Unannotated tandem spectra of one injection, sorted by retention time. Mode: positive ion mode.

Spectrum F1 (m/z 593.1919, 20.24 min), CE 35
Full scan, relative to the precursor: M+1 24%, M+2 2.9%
#ProductMz	Relative intensity (%)
153.0079	4.1
241.2145	4.8
269.8243	2.8
294.9875	17.3
298.9111	19.9
300.0512	3.5
325.0001	14.3
405.0436	3.9
419.3640	3.9
431.0464	100.0
432.1503	28.5
456.9380	3.7
460.7897	13.6
462.0682	4.1
473.5430	4.0
486.9336	11.3
494.6780	4.5
495.7017	4.2
537.3666	3.4
557.9091	7.2
575.2971	2.8
576.3283	5.7

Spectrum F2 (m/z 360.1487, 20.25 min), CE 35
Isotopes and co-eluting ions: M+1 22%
#ProductMz	Relative intensity (%)
288.7043	4.3
306.9414	2.3
325.0883	100.0
342.0284	12.2
343.0127	11.9

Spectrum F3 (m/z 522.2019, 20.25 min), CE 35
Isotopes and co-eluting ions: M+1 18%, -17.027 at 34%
#ProductMz	Relative intensity (%)
324.9883	51.7
342.9402	3.6
355.2708	6.2
392.3045	4.7
393.2493	6.8
416.3750	2.8
464.6670	4.1
469.0909	4.6
486.1617	50.3
486.9547	100.0
495.1403	2.1
504.0027	33.7
504.9244	49.2

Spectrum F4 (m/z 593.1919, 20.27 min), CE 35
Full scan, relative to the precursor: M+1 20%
#ProductMz	Relative intensity (%)
259.0246	4.0
269.0102	3.3
270.0337	3.5
288.7223	2.3
294.9285	7.8
295.9709	2.2
300.1496	2.9
324.9751	17.3
326.1659	2.5
335.0868	2.1
342.7848	2.1
431.0309	100.0
431.9385	6.5
460.2833	4.7
461.0830	7.0
462.0746	5.3
473.4946	2.3
478.2010	6.0
497.5195	3.2
533.6328	3.9
557.9863	11.2
584.1670	6.0

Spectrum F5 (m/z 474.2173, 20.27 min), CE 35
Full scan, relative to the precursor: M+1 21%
#ProductMz	Relative intensity (%)
162.8871	8.1
181.0588	7.9
260.0280	11.2
289.2328	5.4
291.1443	15.8
294.1507	20.8
307.0387	9.7
310.7908	6.1
312.1121	14.6
338.3712	8.3
342.8112	9.8
349.1652	5.6
355.2021	6.9
358.9547	23.0
361.8456	8.9
376.2333	12.7
421.4828	8.2
438.4984	8.8
439.2772	54.2
451.9180	13.2
456.0750	100.0
464.7938	36.8

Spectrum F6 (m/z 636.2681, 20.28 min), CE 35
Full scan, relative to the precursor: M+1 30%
#ProductMz	Relative intensity (%)
270.9251	12.1
289.2650	3.4
312.1157	2.4
324.9931	100.0
451.3135	3.9
482.5210	2.4
487.2239	16.0
537.9739	2.1
581.0107	5.9
600.1074	2.2
613.1724	2.7
617.6946	3.1
618.4581	5.7

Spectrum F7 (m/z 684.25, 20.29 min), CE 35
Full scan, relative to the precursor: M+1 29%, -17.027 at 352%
#ProductMz	Relative intensity (%)
444.3105	23.4
449.0653	100.0
522.3686	17.0
564.1895	77.2
624.1703	13.3
665.8341	66.2

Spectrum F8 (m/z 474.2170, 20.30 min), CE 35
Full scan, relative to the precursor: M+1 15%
#ProductMz	Relative intensity (%)
189.9843	11.6
246.1068	12.8
306.7233	22.6
311.9511	53.3
315.1903	39.5
327.2672	9.1
337.9046	13.2
341.3444	29.6
341.9722	13.5
343.1989	12.8
348.3254	14.0
349.0298	34.4
359.1853	17.8
384.4167	18.1
399.3122	12.3
406.9923	22.3
408.9573	15.7
414.2820	11.6
415.9776	19.1
420.1368	7.6
426.4183	52.5
456.3566	100.0

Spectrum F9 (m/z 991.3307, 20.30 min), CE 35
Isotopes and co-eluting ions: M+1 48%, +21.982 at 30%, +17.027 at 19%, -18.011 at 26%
#ProductMz	Relative intensity (%)
680.9559	42.7
724.3046	43.2
743.6625	26.7
854.6931	33.3
939.4766	100.0

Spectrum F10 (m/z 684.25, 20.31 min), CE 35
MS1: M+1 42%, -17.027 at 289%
#ProductMz	Relative intensity (%)
341.0945	100.0
361.7414	66.1
556.1665	13.6
560.3254	13.6
580.1324	20.0
585.0846	23.1
585.9234	13.6
667.0871	24.3

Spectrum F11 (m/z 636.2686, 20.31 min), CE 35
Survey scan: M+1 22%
#ProductMz	Relative intensity (%)
270.8499	8.2
289.1787	8.9
324.9921	100.0
438.6791	2.4
449.0676	11.4
472.1894	2.8
486.9349	17.1
499.0524	2.2
505.0566	14.1
516.1541	2.1
540.5389	2.1
598.2259	3.1
600.1849	3.6
618.0389	17.6

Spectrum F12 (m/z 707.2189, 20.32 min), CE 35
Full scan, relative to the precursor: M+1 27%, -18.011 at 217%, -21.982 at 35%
#ProductMz	Relative intensity (%)
365.2148	100.0
439.3085	5.2
560.8264	3.2
644.3981	3.3

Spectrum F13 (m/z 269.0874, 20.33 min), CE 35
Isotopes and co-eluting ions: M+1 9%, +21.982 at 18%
#ProductMz	Relative intensity (%)
136.9517	100.0
226.9623	2.1
251.2236	10.8

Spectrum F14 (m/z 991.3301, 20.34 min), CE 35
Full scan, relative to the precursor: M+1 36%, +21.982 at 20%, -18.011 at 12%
#ProductMz	Relative intensity (%)
377.3336	100.0
403.1884	33.9
657.4095	22.6
705.4727	74.0
840.9060	57.6
844.2902	52.6
892.9885	25.8

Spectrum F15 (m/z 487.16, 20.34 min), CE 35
#ProductMz	Relative intensity (%)
144.9125	18.5
162.9014	15.1
226.9603	9.2
229.1906	23.5
270.8971	11.8
289.1370	4.3
324.9323	100.0
336.8842	3.9
353.9320	6.8
357.0359	4.5
367.3988	15.8
383.1088	6.1
389.1845	12.0
395.2919	14.0
397.1480	7.8
398.6928	21.8
445.6710	13.3
451.0764	9.2
457.2099	10.6
459.5393	6.2
468.8200	16.7
477.9777	8.7

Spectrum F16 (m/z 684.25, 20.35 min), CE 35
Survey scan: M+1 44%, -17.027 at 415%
#ProductMz	Relative intensity (%)
324.9522	24.1
342.3438	30.2
356.7172	20.7
486.5933	79.6
521.9899	91.0
544.3702	78.0
559.3049	100.0
578.5383	56.7
625.2696	34.3
649.2032	79.4
665.2969	39.0
667.0689	68.6

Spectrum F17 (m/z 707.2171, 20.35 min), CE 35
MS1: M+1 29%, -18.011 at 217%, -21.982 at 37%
#ProductMz	Relative intensity (%)
284.9287	6.3
289.2806	8.2
365.2827	100.0
498.8978	5.6
537.8433	6.7
594.4189	13.0
609.2178	17.8
669.3156	2.1
689.1490	10.4

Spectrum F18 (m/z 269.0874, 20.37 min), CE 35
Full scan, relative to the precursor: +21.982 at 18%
#ProductMz	Relative intensity (%)
137.0379	100.0
152.0858	2.5
228.0947	2.0
233.1599	2.4
251.1813	6.1

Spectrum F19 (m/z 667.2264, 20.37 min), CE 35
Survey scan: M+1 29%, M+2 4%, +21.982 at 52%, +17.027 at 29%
#ProductMz	Relative intensity (%)
381.1563	66.9
486.7948	57.0
487.7678	58.3
513.8435	23.5
527.3948	14.5
578.2443	58.2
593.5717	17.9
624.1579	55.2
650.2330	55.9
651.4269	100.0

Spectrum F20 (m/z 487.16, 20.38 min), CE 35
#ProductMz	Relative intensity (%)
145.1339	10.9
162.8112	7.0
200.0992	5.8
288.8561	5.0
325.0046	100.0
358.0573	11.0
367.1736	16.1
389.4436	7.2
397.2345	23.3
407.2147	4.9
421.8770	7.4
425.3796	8.2
440.9832	4.4
442.8003	8.0
445.8178	5.5
449.0164	6.0
451.3061	8.5
458.0129	10.4
462.8891	8.0
468.8117	19.9
469.4835	17.4
481.6928	4.7

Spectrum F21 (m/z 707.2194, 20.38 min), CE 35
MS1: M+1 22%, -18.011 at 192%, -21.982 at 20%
#ProductMz	Relative intensity (%)
365.2182	100.0
439.1292	5.8
502.6526	2.5
593.1601	3.5
634.4167	5.6
669.4653	3.7

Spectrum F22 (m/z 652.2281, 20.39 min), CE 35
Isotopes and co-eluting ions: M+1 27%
#ProductMz	Relative intensity (%)
206.9152	19.6
241.0819	29.2
315.1296	18.3
364.7792	92.3
504.8229	100.0
519.0435	13.4
526.9437	39.0
545.7237	21.9
561.8129	20.4
634.1286	38.9

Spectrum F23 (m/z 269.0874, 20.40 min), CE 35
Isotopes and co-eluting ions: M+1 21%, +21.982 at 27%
#ProductMz	Relative intensity (%)
137.0070	100.0
251.2617	9.8
263.1780	2.1

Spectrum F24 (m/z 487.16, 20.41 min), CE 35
#ProductMz	Relative intensity (%)
163.0245	54.8
271.1971	22.0
309.7133	22.3
324.8276	100.0
328.0419	8.7
355.6653	13.7
365.3250	7.8
380.9330	11.3
389.4382	26.2
397.0938	14.3
397.9335	17.6
398.9792	5.2
427.2989	6.1
468.7545	21.9
469.4174	27.0
471.6832	9.1

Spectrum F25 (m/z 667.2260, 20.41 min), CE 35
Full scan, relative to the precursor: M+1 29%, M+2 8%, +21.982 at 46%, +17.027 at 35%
#ProductMz	Relative intensity (%)
325.0861	100.0
505.9831	38.7
649.5214	36.1
650.8339	67.9

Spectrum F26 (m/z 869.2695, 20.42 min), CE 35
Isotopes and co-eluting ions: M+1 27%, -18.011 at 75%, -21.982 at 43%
#ProductMz	Relative intensity (%)
527.3406	100.0
708.2689	16.9

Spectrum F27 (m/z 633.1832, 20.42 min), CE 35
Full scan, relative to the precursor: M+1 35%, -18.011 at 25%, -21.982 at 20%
#ProductMz	Relative intensity (%)
206.1656	3.6
269.7301	3.6
291.1250	100.0
365.1476	84.7
393.2417	2.3
423.2717	12.5
453.4451	8.9
471.4803	2.1
483.0016	3.6
519.5651	2.6
543.3248	13.3
600.3706	20.2
614.7117	4.8
615.4199	6.9

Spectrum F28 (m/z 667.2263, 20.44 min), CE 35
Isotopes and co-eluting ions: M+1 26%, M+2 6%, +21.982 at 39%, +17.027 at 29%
#ProductMz	Relative intensity (%)
306.8468	79.4
325.1218	58.0
348.9102	74.6
486.8717	35.8
491.4613	39.1
505.2539	43.8
527.3878	100.0
537.4449	81.7
542.8483	14.3
550.7897	42.6
648.8776	67.2
650.0783	58.3
650.7142	15.4

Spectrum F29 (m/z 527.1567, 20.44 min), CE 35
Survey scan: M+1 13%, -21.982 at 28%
#ProductMz	Relative intensity (%)
305.1534	4.5
347.2335	51.7
365.1495	100.0
366.2805	6.9
407.2435	3.5
467.2635	41.3
468.2177	3.5
491.2636	2.1
509.2095	12.2

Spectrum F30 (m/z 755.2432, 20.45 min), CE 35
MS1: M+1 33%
#ProductMz	Relative intensity (%)
259.1083	15.5
268.8939	4.7
294.8006	7.0
299.0667	6.3
430.9357	31.7
486.6522	8.1
590.6701	9.4
593.1776	98.1
608.1358	7.8
623.1312	24.3
656.8518	60.6
665.2143	18.2
719.3631	6.6
720.3139	20.3
736.4587	10.5
737.4707	100.0

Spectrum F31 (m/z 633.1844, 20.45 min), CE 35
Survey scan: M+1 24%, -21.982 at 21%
#ProductMz	Relative intensity (%)
275.3184	9.9
291.1312	96.1
333.0795	33.8
365.3040	100.0
366.3572	7.5
372.4095	10.5
403.6643	8.5
434.7212	11.6
497.8389	2.9
554.3687	28.8
586.7665	23.4
595.2357	6.0
598.0737	10.8

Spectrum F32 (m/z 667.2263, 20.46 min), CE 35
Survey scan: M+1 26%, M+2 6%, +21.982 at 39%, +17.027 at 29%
#ProductMz	Relative intensity (%)
288.7986	11.1
343.0480	8.2
488.1515	94.1
522.5256	100.0
552.3008	15.4
556.1146	97.8
559.3990	10.0
649.8231	9.5
650.7495	55.8
651.3539	10.1

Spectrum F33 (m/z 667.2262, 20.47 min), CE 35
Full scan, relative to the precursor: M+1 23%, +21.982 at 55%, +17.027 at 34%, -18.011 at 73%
#ProductMz	Relative intensity (%)
325.0175	43.1
461.2188	14.1
486.9525	29.5
583.8165	6.8
613.9355	6.7
647.0770	18.5
649.1774	100.0
650.4251	85.9

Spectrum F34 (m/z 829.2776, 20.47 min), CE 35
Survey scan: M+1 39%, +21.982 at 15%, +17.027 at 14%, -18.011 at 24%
#ProductMz	Relative intensity (%)
314.8459	30.4
574.5455	39.5
689.4441	20.9
738.6741	44.8
792.7350	35.2
811.2311	100.0

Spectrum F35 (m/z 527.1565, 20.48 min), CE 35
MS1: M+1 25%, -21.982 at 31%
#ProductMz	Relative intensity (%)
305.0724	4.5
347.1429	55.4
348.0837	2.6
365.1589	100.0
366.2116	5.8
467.2422	36.1
468.2059	5.7
509.2786	16.0
510.4511	2.1

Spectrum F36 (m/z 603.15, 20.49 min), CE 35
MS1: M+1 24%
#ProductMz	Relative intensity (%)
324.8080	55.3
342.8843	6.5
360.3010	8.0
384.9666	6.2
394.0012	13.8
415.8505	7.8
422.6871	25.4
433.3331	6.0
440.8019	47.1
477.9955	18.2
486.0405	22.4
486.9710	100.0
504.5496	44.6
506.8464	17.4
528.2940	18.7
545.2709	45.5
553.8067	15.7
567.1528	12.1
568.4594	10.8
584.4296	24.8
585.0681	21.1
593.8711	20.3

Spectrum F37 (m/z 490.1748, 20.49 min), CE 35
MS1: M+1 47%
#ProductMz	Relative intensity (%)
165.9299	6.0
207.8861	63.8
270.2265	28.4
343.2089	11.4
352.2122	29.2
365.1504	100.0
369.2056	27.4
392.1035	12.4
401.2300	30.4
419.7959	61.8
430.1335	57.2
431.1254	7.1
437.2274	50.1
440.7570	27.2
448.9051	14.4
451.8763	8.2
454.2262	13.8
472.2051	85.0
481.9561	28.6

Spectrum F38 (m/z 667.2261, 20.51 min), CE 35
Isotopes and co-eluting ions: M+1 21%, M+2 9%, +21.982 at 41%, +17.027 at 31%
#ProductMz	Relative intensity (%)
324.8796	74.7
360.2806	21.8
399.2490	15.5
486.3417	28.2
487.3873	18.2
504.5845	15.1
519.9520	43.3
527.3528	57.5
535.9833	30.1
559.0714	11.9
568.9693	24.6
598.0815	50.8
648.7920	100.0
650.0185	32.3

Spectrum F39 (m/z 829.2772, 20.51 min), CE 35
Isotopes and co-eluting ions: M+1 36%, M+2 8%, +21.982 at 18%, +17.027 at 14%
#ProductMz	Relative intensity (%)
281.2214	100.0
439.2689	66.5
630.0840	24.6

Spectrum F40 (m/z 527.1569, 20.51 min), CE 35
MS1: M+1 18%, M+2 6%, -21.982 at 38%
#ProductMz	Relative intensity (%)
202.9816	2.3
305.0876	5.3
331.0345	2.2
347.1285	57.2
348.1959	4.0
365.1830	100.0
366.1810	5.0
407.3120	3.5
467.2601	54.3
468.3646	3.6
509.2663	19.7

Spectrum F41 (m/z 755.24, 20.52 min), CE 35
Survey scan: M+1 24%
#ProductMz	Relative intensity (%)
250.3119	15.7
294.9985	31.3
299.0287	25.8
435.9370	30.2
559.1010	20.0
590.4118	54.5
594.0056	27.7
657.2077	100.0
717.2042	28.9

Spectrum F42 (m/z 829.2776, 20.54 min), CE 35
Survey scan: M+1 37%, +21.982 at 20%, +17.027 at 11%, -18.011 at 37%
#ProductMz	Relative intensity (%)
453.0132	52.1
487.1865	52.8
591.3889	30.8
611.9092	27.5
649.0262	91.8
666.3531	68.2
700.3799	100.0
739.5720	33.5
782.9282	46.9
793.4489	62.6

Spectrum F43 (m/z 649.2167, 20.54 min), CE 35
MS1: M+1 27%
#ProductMz	Relative intensity (%)
325.1401	14.6
487.1820	99.5
527.6927	64.0
529.4188	31.2
561.0858	54.2
563.1423	23.0
603.0958	100.0
604.0314	41.0
613.3617	34.8

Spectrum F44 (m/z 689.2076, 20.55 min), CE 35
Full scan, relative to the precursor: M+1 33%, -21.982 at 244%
#ProductMz	Relative intensity (%)
347.2538	31.7
365.1938	30.3
467.3657	11.0
509.2656	55.7
510.3438	8.9
527.2515	100.0
528.3748	6.2
629.3389	62.1
630.4256	8.3
671.2988	8.9

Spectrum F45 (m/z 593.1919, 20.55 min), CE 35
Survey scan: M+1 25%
#ProductMz	Relative intensity (%)
299.0764	13.8
405.6830	8.4
411.1234	5.4
422.4676	30.5
430.7809	81.0
431.4548	7.4
434.8228	13.3
470.4451	17.8
475.5399	10.8
479.3257	30.0
494.9842	100.0
496.5117	28.8
503.2820	3.6
505.0746	5.8
532.4667	4.8
533.3582	4.6
539.6234	12.9
549.0807	20.9
556.9213	66.0
574.6157	12.0
575.4452	19.9
579.8779	4.5

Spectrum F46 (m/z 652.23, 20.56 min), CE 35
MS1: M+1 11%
#ProductMz	Relative intensity (%)
255.8793	11.9
270.9403	8.2
324.3648	14.2
472.0498	14.5
486.9233	9.7
491.4304	43.7
505.0194	41.2
520.0482	8.9
527.4455	100.0
532.1879	49.4
579.9561	65.5
608.3113	7.5
633.8007	37.4
635.6356	59.5

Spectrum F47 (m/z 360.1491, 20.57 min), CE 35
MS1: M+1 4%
#ProductMz	Relative intensity (%)
163.0699	3.5
289.0284	5.9
325.0168	100.0
341.7165	2.8
342.3258	9.2
343.0663	9.5

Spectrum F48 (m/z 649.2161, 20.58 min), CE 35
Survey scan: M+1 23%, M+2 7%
#ProductMz	Relative intensity (%)
307.2926	43.3
325.0986	34.8
487.2007	100.0
504.0797	46.1
529.3336	11.1
551.1808	79.9
602.8367	9.4
631.3687	84.3

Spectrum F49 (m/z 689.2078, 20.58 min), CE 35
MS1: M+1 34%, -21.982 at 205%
#ProductMz	Relative intensity (%)
305.2971	2.1
347.2245	30.3
348.1211	2.7
355.3000	2.3
365.2863	33.0
467.3591	8.3
509.2718	76.3
527.2424	100.0
528.3333	8.5
569.1725	4.5
629.3477	60.9
630.2980	8.6
671.3153	3.8

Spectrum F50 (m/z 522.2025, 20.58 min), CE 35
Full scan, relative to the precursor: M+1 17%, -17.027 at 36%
#ProductMz	Relative intensity (%)
256.7308	6.3
325.0704	34.6
343.1962	20.7
375.0608	6.6
465.7650	7.8
486.5508	100.0
487.2394	13.5
501.7597	4.3
504.7730	52.6

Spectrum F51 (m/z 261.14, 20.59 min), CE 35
#ProductMz	Relative intensity (%)
85.9727	9.7
148.0100	100.0
215.0573	7.0
225.1159	2.2
226.0989	2.9
243.0733	31.2

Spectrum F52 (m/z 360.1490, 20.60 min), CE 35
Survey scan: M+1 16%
#ProductMz	Relative intensity (%)
162.9521	3.8
197.8453	2.4
324.9653	100.0
342.1182	6.6
342.9108	9.9

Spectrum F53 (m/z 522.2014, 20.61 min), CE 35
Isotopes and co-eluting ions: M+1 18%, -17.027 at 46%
#ProductMz	Relative intensity (%)
265.2549	2.2
270.7604	4.6
324.9308	50.0
342.2375	5.2
359.6545	3.5
424.1705	3.7
447.3801	2.5
449.9093	4.2
462.2028	3.5
476.4461	3.0
486.2126	16.3
486.8644	100.0
492.5062	7.7
503.9083	12.8
504.7704	52.1
512.2963	7.4

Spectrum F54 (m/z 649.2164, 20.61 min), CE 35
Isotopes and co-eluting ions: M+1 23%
#ProductMz	Relative intensity (%)
290.8329	18.4
524.1661	37.1
529.1343	12.3
531.1317	10.8
554.9428	100.0

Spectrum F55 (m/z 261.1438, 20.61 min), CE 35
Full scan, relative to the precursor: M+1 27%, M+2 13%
#ProductMz	Relative intensity (%)
85.9539	10.7
130.0616	4.4
147.9294	100.0
215.1610	5.1
226.0088	3.0
243.0280	31.2

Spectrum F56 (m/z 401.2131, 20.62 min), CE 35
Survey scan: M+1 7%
#ProductMz	Relative intensity (%)
226.1666	2.6
250.8511	2.9
255.3164	10.5
256.2901	4.2
258.1816	7.0
268.1732	5.5
269.1609	2.3
286.1434	100.0
304.2680	77.2
341.3062	5.3
353.3446	20.4
365.2443	2.7
366.2802	3.4
367.3024	7.8
383.2704	32.6

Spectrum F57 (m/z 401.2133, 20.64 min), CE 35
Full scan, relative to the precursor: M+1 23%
#ProductMz	Relative intensity (%)
114.8388	2.2
139.9845	3.1
175.1223	4.4
226.1577	8.6
243.9882	2.8
254.1367	3.3
255.2885	8.3
258.2703	4.0
262.1854	2.4
269.1765	7.0
286.2002	100.0
304.1848	99.5
341.3711	4.2
342.3340	4.8
349.1682	3.4
353.2482	8.2
365.2557	7.8
383.2501	21.2
389.7141	3.2

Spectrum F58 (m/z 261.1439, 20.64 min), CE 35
#ProductMz	Relative intensity (%)
85.8665	12.4
130.0451	5.3
148.0137	100.0
215.0530	6.0
226.0561	6.2
243.1500	46.3

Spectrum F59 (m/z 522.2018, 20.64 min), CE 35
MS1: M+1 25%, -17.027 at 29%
#ProductMz	Relative intensity (%)
324.1041	4.7
325.0105	26.1
342.7578	4.1
383.0624	5.9
486.3227	30.6
487.0569	100.0
504.7642	71.6
512.2971	11.4

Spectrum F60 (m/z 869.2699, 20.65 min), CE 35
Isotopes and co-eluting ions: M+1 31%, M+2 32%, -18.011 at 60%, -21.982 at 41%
#ProductMz	Relative intensity (%)
527.2804	100.0
553.6218	67.0
682.9938	60.5
711.5297	23.9
731.9546	64.0
809.5540	26.2
831.3296	26.3

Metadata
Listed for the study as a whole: food metagenome, blank sample
Instrument: LTQ-FT (Thermo Fisher Scientific)
Run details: food: Pork sausage Vienna; organism: food metagenome
Dataset: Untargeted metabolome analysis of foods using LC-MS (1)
